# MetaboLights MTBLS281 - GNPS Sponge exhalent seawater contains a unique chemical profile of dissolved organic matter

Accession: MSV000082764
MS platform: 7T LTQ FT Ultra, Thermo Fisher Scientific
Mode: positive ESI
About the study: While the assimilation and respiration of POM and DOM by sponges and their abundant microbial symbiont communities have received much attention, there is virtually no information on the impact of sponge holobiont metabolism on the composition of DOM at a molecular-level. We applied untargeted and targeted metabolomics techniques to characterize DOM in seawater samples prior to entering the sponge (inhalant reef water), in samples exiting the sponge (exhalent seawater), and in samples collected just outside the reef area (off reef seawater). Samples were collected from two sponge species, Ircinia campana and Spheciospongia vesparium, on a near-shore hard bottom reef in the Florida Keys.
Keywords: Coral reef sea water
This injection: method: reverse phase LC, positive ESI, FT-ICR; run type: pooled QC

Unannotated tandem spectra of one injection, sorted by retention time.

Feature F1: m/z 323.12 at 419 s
{"MZ": [249.117,261.150,263.142,277.087,278.026,279.113,287.109,288.207,291.085,293.114,295.168,304.173,305.102,306.074,313.952],
 "relInt": [4,8,5,15,6,14,9,3,5,6,3,9,100,15,6]}

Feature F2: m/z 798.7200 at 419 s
{"MZ": [315.179,386.126,406.655,414.176,415.219,458.067,462.336,479.070,507.153,533.162,550.388,625.490,638.180,648.683,652.075,656.586,666.351,690.112,708.257,708.838,711.026,713.882,721.487,735.650,736.458,737.394,744.590,754.158,755.110,763.079,767.222,772.346,776.879,780.130,781.058,789.830],
 "relInt": [4,6,4,4,6,4,4,4,5,5,4,6,4,4,4,6,9,5,6,12,6,6,6,4,4,10,5,27,5,10,10,5,10,100,34,7]}

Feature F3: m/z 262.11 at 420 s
{"MZ": [202.164,215.982,218.087,219.973,227.061,230.110,243.081,244.068,244.996],
 "relInt": [3,7,5,5,11,3,5,100,21]}

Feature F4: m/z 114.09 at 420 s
{"MZ": [68.975,71.036,71.947,72.884,78.883,83.997,95.938,96.901],
 "relInt": [22,4,4,63,68,4,100,20]}

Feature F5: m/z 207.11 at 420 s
{"MZ": [148.953,151.002,160.900,163.054,164.034,165.114,178.203,179.009,189.070,190.064,197.938],
 "relInt": [4,5,8,8,6,6,3,11,100,18,4]}

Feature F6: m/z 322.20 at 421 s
{"MZ": [230.072,234.276,236.061,246.992,258.296,260.124,262.089,263.119,276.175,277.012,278.177,279.158,286.144,287.047,290.165,294.174,304.083,305.055,312.761],
 "relInt": [3,3,5,3,3,8,7,5,23,4,15,3,11,5,6,8,100,23,8]}

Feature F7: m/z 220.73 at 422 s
{"MZ": [146.078,160.150,161.037,163.962,175.101,176.052,176.997,178.082,179.016,191.147,192.212,192.994,202.041,203.069,204.128,205.144,211.944],
 "relInt": [3,3,10,7,8,7,8,11,4,3,8,5,40,100,9,4,4]}

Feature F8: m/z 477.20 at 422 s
{"MZ": [397.282,406.339,414.064,415.244,416.243,417.131,430.011,431.179,432.165,433.297,434.131,440.162,441.074,442.230,446.331,449.175,458.179,459.083,460.165,467.651,468.254],
 "relInt": [4,3,6,12,7,4,5,12,15,16,8,11,20,10,5,5,61,100,46,6,4]}

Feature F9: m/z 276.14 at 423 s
{"MZ": [176.065,190.129,204.956,214.081,216.020,230.057,230.926,232.146,233.151,240.110,244.159,248.099,257.186,258.119,259.063,261.099,266.760],
 "relInt": [3,4,3,5,6,14,4,12,4,7,4,8,7,100,10,3,5]}

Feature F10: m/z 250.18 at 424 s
{"MZ": [156.093,190.194,204.089,206.079,208.149,222.119,232.060,233.049],
 "relInt": [6,5,7,7,11,4,100,9]}

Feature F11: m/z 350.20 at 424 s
{"MZ": [236.120,246.113,270.192,276.145,278.078,286.154,288.237,290.169,291.080,304.134,305.074,306.106,307.094,314.180,315.141,318.131,322.156,331.227,332.138,333.114,341.111],
 "relInt": [4,4,4,5,3,8,11,7,4,17,8,14,4,13,7,4,4,11,100,39,3]}

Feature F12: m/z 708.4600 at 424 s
{"MZ": [257.261,329.328,412.096,432.194,452.819,516.307,539.102,553.456,558.323,572.494,579.057,592.145,604.904,611.452,613.966,618.711,636.354,639.199,645.031,645.647,647.382,654.143,654.645,655.178,662.264,664.308,664.918,665.482,672.124,673.046,678.450,690.196,691.110,691.780,699.275],
 "relInt": [4,4,4,4,5,5,4,4,4,3,3,4,4,9,4,5,5,3,6,5,4,5,12,5,7,16,5,8,11,17,4,100,26,6,7]}
